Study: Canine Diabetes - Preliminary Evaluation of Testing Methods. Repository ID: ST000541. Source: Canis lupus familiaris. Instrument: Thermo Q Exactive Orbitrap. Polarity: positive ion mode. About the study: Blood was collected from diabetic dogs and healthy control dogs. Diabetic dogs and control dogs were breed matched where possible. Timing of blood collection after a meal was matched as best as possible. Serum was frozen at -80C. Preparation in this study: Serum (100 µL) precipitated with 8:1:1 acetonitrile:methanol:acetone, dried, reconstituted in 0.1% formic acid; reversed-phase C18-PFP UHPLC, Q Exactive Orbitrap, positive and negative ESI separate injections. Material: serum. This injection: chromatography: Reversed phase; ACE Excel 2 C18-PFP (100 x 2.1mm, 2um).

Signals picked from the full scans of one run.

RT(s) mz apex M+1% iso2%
403 216.1225 2.7e5 10 -
404 367.1492 2.1e5 21 -
404 227.1020 5.2e5 11 -
404 146.0809 3.0e5 - -
405 247.1283 2.0e5 11 -
405 206.2061 2.1e5 32 -
405 176.0703 6.6e5 10 -
407 260.1598 2.0e5 14 -
407 89.5067 7.4e5 - -
408 237.0864 6.1e5 13 -
408 189.1229 5.2e5 8 -
408 233.1490 2.6e5 10 -
409 286.1027 3.4e5 11 -
409 154.0608 2.4e5 - -
409 138.0911 8.5e5 9 -
409 157.0832 1.2e6 6 -
409 180.1590 1.7e5 - -
409 231.1698 2.0e5 - -
409 82.0222 3.2e5 - -
409 99.0138 2.9e5 - -
410 247.1282 3.3e5 - -
411 208.0964 2.1e5 16 -
411 353.1963 4.7e5 28 -
411 193.0969 2.6e5 11 -
411 221.0915 8.5e5 12 -
411 191.0811 2.6e5 - -
412 122.0963 2.7e5 11 -
413 220.1173 1.3e6 10 -
413 210.1119 2.1e5 13 -
413 251.0768 8.3e5 11 -
413 273.0588 6.0e5 10 -
413 231.0750 4.1e5 22 -
413 137.0455 3.2e5 - -
413 404.1518 3.0e5 22 -
413 218.5481 1.7e5 - -
414 212.2059 4.3e5 31 -
414 111.0437 4.1e5 9 -
414 97.5144 3.1e5 - -
415 195.0681 3.7e5 8 -
415 82.0221 3.4e5 - -
